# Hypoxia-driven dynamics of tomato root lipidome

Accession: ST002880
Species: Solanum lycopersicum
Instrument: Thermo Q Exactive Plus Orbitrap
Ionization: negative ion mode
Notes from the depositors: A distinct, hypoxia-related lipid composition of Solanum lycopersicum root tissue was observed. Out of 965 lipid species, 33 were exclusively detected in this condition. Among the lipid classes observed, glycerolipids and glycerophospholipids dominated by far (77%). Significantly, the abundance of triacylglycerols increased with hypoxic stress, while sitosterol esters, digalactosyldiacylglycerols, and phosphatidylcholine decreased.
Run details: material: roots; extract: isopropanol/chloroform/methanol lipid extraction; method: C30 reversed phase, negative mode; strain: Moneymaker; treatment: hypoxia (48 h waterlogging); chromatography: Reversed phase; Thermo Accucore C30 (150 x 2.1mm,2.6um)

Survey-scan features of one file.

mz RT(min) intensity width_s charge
215.0922 1.01 2.0e5 10 -
341.1971 1.01 1.9e5 8 -
267.0876 1.01 1.9e5 8 -
257.0819 1.01 1.8e5 8 -
231.1236 1.01 1.8e5 8 -
238.0719 1.01 1.7e5 8 -
241.0719 1.01 1.7e5 10 -
257.1031 1.01 1.7e5 8 -
285.1710 1.01 1.7e5 15 -
239.0924 1.01 1.7e5 6 -
315.1454 1.01 1.6e5 10 -
265.0508 1.01 1.6e5 13 -
231.0871 1.01 1.5e5 10 -
271.1554 1.01 1.5e5 10 -
143.0703 1.01 1.5e5 11 -
229.1079 1.01 1.5e5 8 -
299.1866 1.01 1.5e5 15 -
195.0655 1.01 1.4e5 6 -
393.1774 1.01 1.4e5 13 -
285.1344 1.01 1.4e5 15 -
259.1188 1.01 1.4e5 10 -
401.0669 1.01 1.3e5 6 -
301.2022 1.01 1.3e5 13 -
497.2242 1.01 1.3e5 8 -
155.0704 1.01 1.2e5 8 -
611.2559 1.01 1.2e5 11 -
117.0179 1.01 1.2e5 22 -
267.1241 1.01 1.1e5 11 -
241.1078 1.01 1.1e5 8 -
346.0756 1.01 1.1e5 8 -
415.1976 1.01 1.1e5 11 -
162.0187 1.01 1.1e5 18 -
331.1223 1.01 1.0e5 11 -
271.0607 1.01 1.0e5 10 -
583.2605 1.01 1.0e5 11 -
273.1345 1.01 9.4e4 8 -
260.9163 1.01 9.3e4 20 -
245.1029 1.01 9.0e4 10 -
555.1869 1.01 9.0e4 11 -
569.2451 1.01 8.8e4 13 -
136.0392 1.01 8.5e4 11 -
236.0926 1.01 8.4e4 6 -
289.1661 1.01 8.2e4 8 -
357.1921 1.01 8.0e4 11 -
253.1082 1.01 7.7e4 6 -
283.1183 1.01 7.7e4 13 -
115.0387 1.01 7.7e4 26 -
305.1609 1.01 7.6e4 8 -
167.1068 1.01 7.6e4 6 -
247.1187 1.01 7.6e4 11 -
271.1190 1.01 7.5e4 11 -
323.1504 1.01 7.4e4 10 -
475.2183 1.01 7.3e4 10 -
169.0498 1.01 7.0e4 8 -
127.0752 1.01 7.0e4 16 -
291.1451 1.01 6.6e4 8 -
167.0704 1.01 6.3e4 11 -
289.1296 1.01 5.9e4 8 -
327.2179 1.03 4.6e5 13 -
455.1563 1.03 4.5e5 6 -
227.1286 1.03 4.0e5 13 -
269.1397 1.03 4.0e5 11 -
229.1443 1.03 3.7e5 11 -
241.1445 1.03 3.6e5 11 -
325.2022 1.03 3.6e5 13 -
219.1751 1.03 3.3e5 8 -
287.1503 1.03 3.1e5 11 -
287.0023 1.03 2.9e5 8 -
307.1553 1.03 2.7e5 10 -
207.0658 1.03 2.7e5 8 -
105.0179 1.03 2.6e5 11 -
152.0343 1.03 2.6e5 8 -
225.0555 1.03 2.5e5 8 -
183.1019 1.03 2.3e5 8 -
257.1396 1.03 2.0e5 11 -
217.1442 1.03 2.0e5 8 -
303.1451 1.03 2.0e5 10 -
261.0981 1.03 1.9e5 8 -
245.1394 1.03 1.6e5 11 -
329.1972 1.03 1.5e5 11 -
185.1176 1.03 1.5e5 13 -
325.1660 1.03 1.4e5 11 -
273.1711 1.03 1.3e5 13 -
551.2344 1.03 1.3e5 6 -
259.1552 1.03 1.2e5 10 -
168.0294 1.03 1.2e5 8 -
291.0700 1.03 1.2e5 6 -
327.1816 1.03 1.2e5 8 -
311.1506 1.03 1.1e5 6 -
125.0958 1.03 9.6e4 8 -
219.1233 1.03 9.1e4 8 -
179.0705 1.03 8.7e4 8 -
625.2716 1.03 8.3e4 11 -
279.1616 1.03 8.2e4 19 -
321.1713 1.03 7.9e4 10 -
287.1865 1.03 7.9e4 11 -
153.0546 1.03 7.7e4 11 -
253.0509 1.03 7.2e4 6 -
275.1504 1.03 6.7e4 13 -
210.0768 1.03 6.5e4 11 -
371.2078 1.03 6.4e4 6 -
181.0862 1.06 3.2e5 8 -
295.1552 1.06 2.5e5 11 -
251.0173 1.06 2.2e5 8 -
329.0867 1.06 1.1e5 16 -
135.0287 1.06 8.5e4 13 -
205.0865 1.06 7.8e4 8 -
117.9350 1.09 3.1e5 15 -
271.0978 1.09 1.4e5 6 -
166.0500 1.09 1.1e5 11 -
275.1139 1.09 6.9e4 6 -
315.2178 1.09 5.6e4 10 -
299.1502 1.11 3.5e5 13 -
421.2084 1.11 3.1e5 10 1
243.1601 1.11 2.7e5 13 -
199.1334 1.11 1.7e5 10 -
209.1541 1.11 1.4e5 13 -
213.1491 1.11 1.4e5 10 -
307.0800 1.11 1.4e5 5 -
211.1334 1.11 1.3e5 11 -
423.1638 1.11 1.3e5 10 -
269.1759 1.11 1.0e5 13 -
343.2128 1.14 3.8e5 11 -
392.0937 1.14 3.8e5 6 -
435.2237 1.14 3.7e5 6 -
257.1759 1.14 2.8e5 6 -
387.2866 1.14 2.6e5 5 -
298.1661 1.14 2.1e5 11 -
285.2073 1.14 2.1e5 11 -
318.1922 1.14 1.8e5 6 -
101.0593 1.14 1.8e5 11 -
207.1385 1.14 1.6e5 13 -
319.1763 1.14 1.5e5 6 -
231.1598 1.14 1.4e5 11 -
344.1715 1.14 1.4e5 6 -
681.2977 1.14 1.3e5 10 -
355.1763 1.14 1.3e5 6 -
351.0877 1.14 1.3e5 6 -
283.1917 1.14 1.2e5 13 -
345.1556 1.14 1.1e5 16 -
287.2229 1.14 1.1e5 11 -
245.1757 1.14 9.6e4 13 -
307.1916 1.14 8.5e4 10 -
296.1504 1.14 6.5e4 6 -
273.2074 1.14 6.1e4 10 -
317.1970 1.14 6.0e4 8 -
291.1604 1.14 5.9e4 8 -
201.1490 1.17 4.0e5 6 -
360.2759 1.17 4.0e5 8 -
194.0816 1.17 3.5e5 8 -
195.1384 1.17 2.1e5 8 -
313.2385 1.17 1.9e5 8 -
271.1917 1.17 1.7e5 11 -
281.1758 1.17 1.7e5 8 -
428.0698 1.17 1.6e5 8 1
357.2285 1.17 1.5e5 8 -
242.0821 1.17 1.5e5 5 -
223.1699 1.17 1.4e5 8 -
355.2130 1.17 1.1e5 18 -
441.2394 1.17 9.6e4 6 -
249.1494 1.17 9.5e4 8 -
225.1492 1.17 9.4e4 10 -
414.0757 1.17 8.5e4 5 -
377.1817 1.17 6.5e4 10 -
299.2229 1.17 6.1e4 10 -
473.2910 1.17 5.7e4 6 -
122.8969 1.20 4.0e5 8 -
660.3427 1.20 3.8e5 8 1
153.8675 1.20 2.4e5 6 -
215.0839 1.20 2.2e5 6 -
381.1533 1.20 1.8e5 11 -
239.0669 1.20 1.7e5 18 -
319.8172 1.20 1.4e5 6 -
215.1647 1.20 1.4e5 10 -
321.8142 1.20 1.3e5 6 -
155.8645 1.20 1.2e5 6 -
397.1481 1.20 1.2e5 10 -
688.3705 1.20 1.2e5 10 -
363.2026 1.20 1.2e5 5 -
456.0145 1.20 1.1e5 6 -
162.8380 1.20 1.0e5 6 -
132.8666 1.20 9.1e4 10 -
288.0308 1.20 8.7e4 11 -
303.1369 1.20 7.3e4 6 -
412.0839 1.20 6.4e4 10 -
478.1697 1.20 6.2e4 8 -
293.1399 1.20 5.4e4 23 -
369.1532 1.22 4.5e5 10 1
205.8391 1.22 3.1e5 6 -
207.8362 1.22 3.1e5 6 -
170.8323 1.22 2.8e5 10 -
163.8964 1.22 2.8e5 10 -
312.7690 1.22 2.5e5 6 -
334.1657 1.22 2.5e5 11 1
255.8223 1.22 2.4e5 6 -
257.8193 1.22 2.4e5 6 -
237.1494 1.22 2.2e5 21 -
314.7661 1.22 2.2e5 6 -
135.8936 1.22 2.1e5 10 -
168.8353 1.22 1.8e5 8 -
